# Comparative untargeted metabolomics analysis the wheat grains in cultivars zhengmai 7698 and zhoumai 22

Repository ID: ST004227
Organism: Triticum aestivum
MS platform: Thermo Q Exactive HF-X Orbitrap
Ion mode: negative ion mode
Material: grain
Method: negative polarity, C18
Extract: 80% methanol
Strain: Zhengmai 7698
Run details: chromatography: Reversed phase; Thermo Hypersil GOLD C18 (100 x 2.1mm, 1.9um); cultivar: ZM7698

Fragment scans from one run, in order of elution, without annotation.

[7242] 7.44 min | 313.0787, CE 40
strong (>30%): 74.990 91.021 201.113 295.228
medium (5-30%): 171.104 174.957 176.962 183.140 252.992 272.998

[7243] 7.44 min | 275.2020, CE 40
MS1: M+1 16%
strong (>30%): 214.925 254.991 275.206
medium (5-30%): 92.995 206.900 206.989 214.951 214.995 226.996 235.002

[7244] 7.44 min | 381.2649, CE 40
strong (>30%): 199.134 313.238 381.270
medium (5-30%): 174.958 176.962 295.195 300.977 335.226 340.988 360.999

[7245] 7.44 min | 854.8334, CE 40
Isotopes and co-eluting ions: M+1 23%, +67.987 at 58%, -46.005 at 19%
strong (>30%): 214.258
medium (5-30%): 66.924 170.832 300.980 414.856 605.889

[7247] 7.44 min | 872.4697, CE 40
strong (>30%): 221.700 221.722 257.660 301.003 575.408
medium (5-30%): 112.986 150.286

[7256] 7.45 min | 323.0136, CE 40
strong (>30%): 178.994 216.991 254.987 255.201 262.997 277.181 282.980 300.993 302.992 305.215

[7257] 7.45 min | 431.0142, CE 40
strong (>30%): 130.984 158.978 214.196 214.223 226.966 300.999
medium (5-30%): 114.989 295.235 390.996 411.007

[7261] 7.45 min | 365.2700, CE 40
strong (>30%): 347.259 365.271
medium (5-30%): 132.981 160.978 228.967 276.992 278.987 300.991 324.995 344.986

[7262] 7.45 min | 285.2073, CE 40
strong (>30%): 148.956 285.207
medium (5-30%): 78.959 120.962 178.995 216.945 216.989 244.987 264.988 267.202

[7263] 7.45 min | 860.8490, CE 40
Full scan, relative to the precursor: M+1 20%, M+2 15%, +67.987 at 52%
strong (>30%): 213.554 213.581 300.994
medium (5-30%): 62.451 68.181 122.283 143.062 349.163

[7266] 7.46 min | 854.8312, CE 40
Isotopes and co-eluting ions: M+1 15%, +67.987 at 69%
strong (>30%): 300.995
medium (5-30%): 72.058 117.867 336.276 400.969 687.803 710.344

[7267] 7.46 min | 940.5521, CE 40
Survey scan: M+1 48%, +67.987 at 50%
strong (>30%): 213.889 213.916
medium (5-30%): 90.861 287.272 300.971 301.012 691.543

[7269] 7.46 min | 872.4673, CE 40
strong (>30%): 112.985 300.945 301.001
medium (5-30%): 242.762 837.668 837.875

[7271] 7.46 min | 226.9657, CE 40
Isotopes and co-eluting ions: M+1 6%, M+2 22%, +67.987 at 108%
strong (>30%): 130.983 158.978
medium (5-30%): 86.993 102.987 114.988 142.993 163.000 178.992 206.989 210.977

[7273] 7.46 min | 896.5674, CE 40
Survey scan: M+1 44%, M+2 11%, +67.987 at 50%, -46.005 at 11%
strong (>30%): 214.071 214.096 300.990
medium (5-30%): 64.940 90.907 112.985 118.139 277.135 495.032 618.962

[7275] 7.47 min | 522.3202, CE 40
strong (>30%): 112.984 213.824 297.244 522.319
medium (5-30%): 78.958 113.988 183.138 248.964 249.964 301.011

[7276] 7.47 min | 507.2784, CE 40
strong (>30%): 96.959 507.278
medium (5-30%): 166.925 174.957 279.237 284.977 300.971 301.011 447.002 466.982

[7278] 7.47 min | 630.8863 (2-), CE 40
strong (>30%): 300.971 301.015 711.497
medium (5-30%): 88.079 110.475 133.434 269.784 293.516 563.979 692.673

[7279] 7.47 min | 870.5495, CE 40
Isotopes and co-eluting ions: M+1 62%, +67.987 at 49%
strong (>30%): 95.098 300.997 329.967 339.317 546.582

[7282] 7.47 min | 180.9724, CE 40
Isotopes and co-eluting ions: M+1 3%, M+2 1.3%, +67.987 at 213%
strong (>30%): 112.985
weak (<5%): 59.013 71.013 89.023 101.023

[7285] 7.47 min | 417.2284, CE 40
strong (>30%): 216.186 417.229
medium (5-30%): 123.042 290.988 300.979 301.015 336.996 349.245 377.000 396.992

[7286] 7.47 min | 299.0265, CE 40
strong (>30%): 278.990 282.995 299.030
medium (5-30%): 94.924 116.996 150.990 232.985 238.996 259.002 266.966

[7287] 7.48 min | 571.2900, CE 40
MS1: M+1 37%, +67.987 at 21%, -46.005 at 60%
strong (>30%): 255.237 300.982 571.290
medium (5-30%): 123.975 150.052 152.996 441.195

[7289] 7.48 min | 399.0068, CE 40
strong (>30%): 214.177 214.203
medium (5-30%): 262.996 290.991 301.005 318.987 330.987 338.990 358.997 379.004

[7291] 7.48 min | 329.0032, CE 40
strong (>30%): 90.933 110.911 146.924 192.931 240.993 268.987 288.994 300.988 308.997
medium (5-30%): 112.049

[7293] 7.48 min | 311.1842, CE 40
strong (>30%): 146.960 174.955 243.196
medium (5-30%): 118.965 197.191 242.944 311.183
weak (<5%): 85.065 141.128 215.925

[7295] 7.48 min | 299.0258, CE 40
strong (>30%): 150.990 216.920 238.997 278.991 282.996
medium (5-30%): 94.925 190.994 230.990 250.996 266.966

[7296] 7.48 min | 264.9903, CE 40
strong (>30%): 96.959
medium (5-30%): 112.986 178.994 216.988 244.983 264.994
weak (<5%): 176.997 224.999 263.166

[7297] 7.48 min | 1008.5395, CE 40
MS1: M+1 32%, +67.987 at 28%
strong (>30%): 71.053 300.993 613.391
medium (5-30%): 80.060 230.228 620.303 648.170 766.846

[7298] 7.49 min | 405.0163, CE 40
strong (>30%): 301.000 365.001 385.001
medium (5-30%): 132.979 166.146 240.992 273.270 324.993

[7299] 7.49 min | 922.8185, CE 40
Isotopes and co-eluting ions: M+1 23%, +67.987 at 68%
strong (>30%): 215.272 300.995
medium (5-30%): 93.859 188.786 355.057 545.127

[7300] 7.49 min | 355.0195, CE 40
strong (>30%): 190.991 218.984 287.227 294.986 301.007 314.993 334.998
medium (5-30%): 171.921 275.264 330.070

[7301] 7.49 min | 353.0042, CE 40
strong (>30%): 96.959 120.962 148.956 214.230 214.256 216.945 285.212 301.001
medium (5-30%): 264.992 332.997

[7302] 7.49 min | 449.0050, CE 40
strong (>30%): 146.962 152.996 174.957 214.222 214.263 244.947 300.990 449.001
medium (5-30%): 176.961 225.008

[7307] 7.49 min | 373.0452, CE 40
strong (>30%): 214.026 225.007 327.150 357.014 373.051
medium (5-30%): 146.961 174.956 208.976 214.052 304.914

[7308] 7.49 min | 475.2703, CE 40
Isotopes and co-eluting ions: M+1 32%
strong (>30%): 161.024 475.277
medium (5-30%): 133.029 135.045 301.004 313.242
weak (<5%): 246.217 395.004 414.994 434.994

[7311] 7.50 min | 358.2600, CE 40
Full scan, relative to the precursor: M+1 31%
strong (>30%): 213.858 213.884
medium (5-30%): 133.130 241.980 300.972 301.012

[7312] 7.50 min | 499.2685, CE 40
strong (>30%): 158.977 271.227 300.987 499.267
medium (5-30%): 99.081 114.989 130.983 152.994 226.968 458.999

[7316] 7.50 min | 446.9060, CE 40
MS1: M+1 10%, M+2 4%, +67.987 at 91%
strong (>30%): 146.960 174.955 242.943
medium (5-30%): 216.912 310.932
weak (<5%): 112.986 118.966 225.009 243.197 311.185

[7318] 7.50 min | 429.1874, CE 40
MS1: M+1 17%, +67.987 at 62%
strong (>30%): 89.023 112.984 157.011 215.998 293.216 361.200
medium (5-30%): 275.204 301.000 368.985 388.999

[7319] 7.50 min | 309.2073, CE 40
strong (>30%): 104.953 300.995 309.212
medium (5-30%): 96.959 110.976 137.098 171.101 240.993 288.996 291.201

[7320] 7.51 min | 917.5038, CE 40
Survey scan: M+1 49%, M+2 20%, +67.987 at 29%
strong (>30%): 218.030 300.975
medium (5-30%): 97.922 148.961 212.857 218.056 253.130 276.283 292.897 301.010

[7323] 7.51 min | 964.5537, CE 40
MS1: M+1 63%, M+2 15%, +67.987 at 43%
strong (>30%): 300.971 301.014 709.894
medium (5-30%): 123.973 846.442

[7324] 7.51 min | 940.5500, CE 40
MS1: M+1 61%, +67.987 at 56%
strong (>30%): 300.987
medium (5-30%): 287.702 301.045 895.884

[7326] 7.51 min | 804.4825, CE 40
strong (>30%): 255.233 281.248
medium (5-30%): 78.958 93.130 214.910 216.803 216.830 279.236 301.005 744.569

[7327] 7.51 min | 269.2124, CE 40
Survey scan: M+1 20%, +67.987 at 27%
strong (>30%): 269.213
medium (5-30%): 132.979 209.004 228.988 240.991 248.997 251.201
weak (<5%): 116.995 154.993 200.998

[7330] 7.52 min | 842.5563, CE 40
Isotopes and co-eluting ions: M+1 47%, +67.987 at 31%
strong (>30%): 300.975 301.016
medium (5-30%): 61.980 124.863 448.016 710.422 710.547

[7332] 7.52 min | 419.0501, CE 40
strong (>30%): 213.874
medium (5-30%): 228.990 283.266 300.976 301.018 357.017 358.998 373.049 378.988 398.992

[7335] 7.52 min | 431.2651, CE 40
strong (>30%): 130.984 158.978 226.966
medium (5-30%): 114.989 192.947 219.928 282.997 301.004 390.988 411.015

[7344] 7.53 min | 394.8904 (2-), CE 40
strong (>30%): 102.948 146.938 190.928 214.968
medium (5-30%): 214.941 258.920 301.006 326.992 335.000 374.998

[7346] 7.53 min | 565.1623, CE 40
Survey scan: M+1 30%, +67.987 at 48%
strong (>30%): 112.985 361.205
medium (5-30%): 89.023 95.100 157.013 180.975 275.205 292.993 300.943 301.001

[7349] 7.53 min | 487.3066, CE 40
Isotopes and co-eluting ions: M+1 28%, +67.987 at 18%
strong (>30%): 443.316 487.307
medium (5-30%): 109.065 371.302 425.312
weak (<5%): 281.005 322.999 338.992 406.995 426.997

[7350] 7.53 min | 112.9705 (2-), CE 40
strong (>30%): 216.504
medium (5-30%): 62.386 71.270 73.757 132.332

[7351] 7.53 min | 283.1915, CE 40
strong (>30%): 216.992 239.202 283.192
medium (5-30%): 166.994 194.989 214.995 222.982 235.000 242.990 262.996

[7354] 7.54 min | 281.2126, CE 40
strong (>30%): 240.989 260.998 281.216
medium (5-30%): 116.995 194.989 195.140 204.990 221.006 232.985 263.203

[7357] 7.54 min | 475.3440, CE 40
strong (>30%): 161.024 214.033 475.346
medium (5-30%): 133.029 213.992 214.072 300.996 313.244 326.992 414.989

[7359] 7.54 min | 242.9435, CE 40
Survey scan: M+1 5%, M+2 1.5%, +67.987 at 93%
strong (>30%): 146.960 174.955
medium (5-30%): 118.965
weak (<5%): 85.065 141.128 160.976 197.191

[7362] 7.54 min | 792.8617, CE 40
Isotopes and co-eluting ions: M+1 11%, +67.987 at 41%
strong (>30%): 300.998
medium (5-30%): 62.497 62.500 121.477 165.737 174.079 710.295

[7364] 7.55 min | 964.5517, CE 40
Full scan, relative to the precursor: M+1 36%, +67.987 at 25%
strong (>30%): 173.981 210.980 523.360 742.703

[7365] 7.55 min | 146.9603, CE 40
strong (>30%): 118.965
medium (5-30%): 57.799 62.438 62.441 77.057 79.653 82.246 93.067

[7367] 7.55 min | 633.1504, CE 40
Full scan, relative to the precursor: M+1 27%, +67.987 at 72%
strong (>30%): 300.985
medium (5-30%): 112.985 184.061 189.091 436.282

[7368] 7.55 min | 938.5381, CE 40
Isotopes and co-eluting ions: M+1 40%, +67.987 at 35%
strong (>30%): 300.991
medium (5-30%): 85.006 167.831 286.261 300.931 301.056 630.312

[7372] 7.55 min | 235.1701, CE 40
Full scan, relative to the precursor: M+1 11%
strong (>30%): 235.170
medium (5-30%): 128.996 166.926 166.994 194.990 214.996
weak (<5%): 59.013 116.996 138.930 215.016

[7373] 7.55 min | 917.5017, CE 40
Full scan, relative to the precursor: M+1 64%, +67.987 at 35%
strong (>30%): 138.147 216.747 300.990 307.682 331.737 344.672 430.121 585.444
medium (5-30%): 263.902 875.455

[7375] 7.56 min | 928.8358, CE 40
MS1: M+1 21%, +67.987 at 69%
strong (>30%): 300.992
medium (5-30%): 72.952 83.881 312.824 710.415 883.590

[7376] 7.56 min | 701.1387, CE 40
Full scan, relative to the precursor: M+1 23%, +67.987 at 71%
strong (>30%): 214.054
medium (5-30%): 159.124 168.133 249.097 300.979 495.666

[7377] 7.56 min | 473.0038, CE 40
strong (>30%): 214.206
medium (5-30%): 69.061 87.890 119.025 192.874 300.997 473.002

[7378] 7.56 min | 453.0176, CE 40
strong (>30%): 112.984 248.960
medium (5-30%): 180.972
weak (<5%): 316.948

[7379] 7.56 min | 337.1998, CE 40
strong (>30%): 269.212 316.988 337.202
medium (5-30%): 96.960 132.979 240.993 268.987 276.990 296.998 301.002

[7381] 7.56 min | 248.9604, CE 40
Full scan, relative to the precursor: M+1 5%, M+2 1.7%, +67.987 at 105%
strong (>30%): 112.984
weak (<5%): 180.972

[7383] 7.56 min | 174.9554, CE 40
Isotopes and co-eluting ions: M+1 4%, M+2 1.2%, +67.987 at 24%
strong (>30%): 146.960
medium (5-30%): 118.965 174.955
weak (<5%): 160.976

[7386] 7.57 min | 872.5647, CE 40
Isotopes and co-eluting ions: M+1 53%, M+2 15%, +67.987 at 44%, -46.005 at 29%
strong (>30%): 300.997 710.260
medium (5-30%): 109.894 235.998 243.104 630.358 716.694

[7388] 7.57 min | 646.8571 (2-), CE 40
strong (>30%): 90.312 136.142 202.503 300.970 301.013 357.735 711.157
medium (5-30%): 103.442

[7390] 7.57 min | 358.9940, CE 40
strong (>30%): 112.986 215.175 215.211 222.963 290.990 291.197 300.990 313.184 318.984 338.995

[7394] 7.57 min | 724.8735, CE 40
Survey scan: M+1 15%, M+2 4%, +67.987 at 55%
strong (>30%): 216.222 216.249 300.999
medium (5-30%): 55.058 91.084 112.986 126.068 196.074

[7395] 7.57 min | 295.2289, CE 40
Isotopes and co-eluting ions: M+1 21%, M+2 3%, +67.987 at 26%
strong (>30%): 131.985 159.979 278.224
medium (5-30%): 94.990 126.864 169.125 230.874

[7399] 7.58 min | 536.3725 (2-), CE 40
strong (>30%): 300.985 339.327 536.374
medium (5-30%): 78.958 112.985 173.551 196.039 246.743 288.031 710.413

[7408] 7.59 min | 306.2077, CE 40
strong (>30%): 306.208
medium (5-30%): 102.957 136.112 146.962 147.966 174.957 175.960 262.223 288.197 300.996

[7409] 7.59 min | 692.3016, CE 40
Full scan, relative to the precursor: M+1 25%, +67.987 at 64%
strong (>30%): 215.186
medium (5-30%): 60.848 62.405 70.785 94.434 99.454 130.865 244.506 300.976 412.589

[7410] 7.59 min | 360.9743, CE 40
strong (>30%): 275.202 293.212
medium (5-30%): 89.023 95.049 157.011 214.954 235.171 246.123 278.114 315.194

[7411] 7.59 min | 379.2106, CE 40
strong (>30%): 146.960 174.955
medium (5-30%): 118.965 242.944
weak (<5%): 174.931 217.161

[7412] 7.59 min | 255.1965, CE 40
strong (>30%): 78.958 92.996 186.940 194.989 214.992 217.141 217.177 235.003
medium (5-30%): 166.995 178.994

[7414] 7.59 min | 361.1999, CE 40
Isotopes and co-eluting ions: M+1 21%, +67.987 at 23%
strong (>30%): 275.202 293.212 361.200
medium (5-30%): 89.023 157.011 195.139 215.952 235.170 278.113 315.195

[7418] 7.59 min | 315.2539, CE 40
strong (>30%): 110.975
medium (5-30%): 150.955 178.947 178.965 228.992 266.990 294.984 297.248 300.999 313.241

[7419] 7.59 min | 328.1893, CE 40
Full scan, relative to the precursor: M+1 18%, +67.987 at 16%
strong (>30%): 260.202 328.190
medium (5-30%): 300.994
weak (<5%): 70.922 74.024 191.947 302.849

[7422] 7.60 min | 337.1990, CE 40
strong (>30%): 269.212 291.195
medium (5-30%): 132.980 256.986 266.990 276.992 296.999 300.969 301.013 316.991

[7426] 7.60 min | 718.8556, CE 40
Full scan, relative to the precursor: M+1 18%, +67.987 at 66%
strong (>30%): 214.995 215.021
medium (5-30%): 83.103 300.970 304.080 494.994 599.844 701.883

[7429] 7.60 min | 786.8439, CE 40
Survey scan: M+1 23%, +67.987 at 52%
strong (>30%): 216.263
medium (5-30%): 277.340 300.990 386.824

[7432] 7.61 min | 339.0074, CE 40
strong (>30%): 96.959 290.992 300.977
medium (5-30%): 92.996 183.013 250.996 271.231 278.991 298.996 301.018

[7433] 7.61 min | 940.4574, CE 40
strong (>30%): 213.774
medium (5-30%): 72.088 122.915 125.164 300.966 301.009 457.130 634.480 924.312
weak (<5%): 92.128

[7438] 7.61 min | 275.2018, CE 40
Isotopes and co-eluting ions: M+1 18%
strong (>30%): 275.202
medium (5-30%): 206.990 231.214 235.002 254.990
weak (<5%): 138.928 178.994 206.900 214.994 226.995

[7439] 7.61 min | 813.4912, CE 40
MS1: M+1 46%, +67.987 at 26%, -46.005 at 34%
strong (>30%): 255.235 279.236 300.995
medium (5-30%): 117.010 138.066

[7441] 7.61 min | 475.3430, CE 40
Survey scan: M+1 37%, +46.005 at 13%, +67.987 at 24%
strong (>30%): 475.347
medium (5-30%): 66.890 83.050 161.025 301.002 357.323 368.187 374.994 413.351 415.000

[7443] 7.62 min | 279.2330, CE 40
strong (>30%): 120.962 148.957 190.995 211.000 218.990 238.993 259.001
medium (5-30%): 99.877 171.009 269.824

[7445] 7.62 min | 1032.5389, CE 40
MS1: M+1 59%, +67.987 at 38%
strong (>30%): 300.972 301.032
medium (5-30%): 126.866 530.280

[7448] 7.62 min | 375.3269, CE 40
strong (>30%): 102.956 375.327
medium (5-30%): 112.985 170.946 238.932 300.978 314.987 334.993 359.016
weak (<5%): 240.992

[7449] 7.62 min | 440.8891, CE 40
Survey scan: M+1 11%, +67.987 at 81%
strong (>30%): 146.960 174.955 300.997 304.914
medium (5-30%): 112.875 187.893 269.911 373.165 408.262 420.998

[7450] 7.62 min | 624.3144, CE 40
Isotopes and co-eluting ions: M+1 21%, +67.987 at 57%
strong (>30%): 300.968 301.012
medium (5-30%): 190.969 362.435

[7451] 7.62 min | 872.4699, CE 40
strong (>30%): 300.967 301.009 711.148
medium (5-30%): 101.072 188.169 349.783 350.421 468.071 531.070 710.996

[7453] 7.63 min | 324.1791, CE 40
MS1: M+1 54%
strong (>30%): 74.024 256.192
medium (5-30%): 74.066 76.926 80.085 92.969 188.792 212.203 300.967 301.001
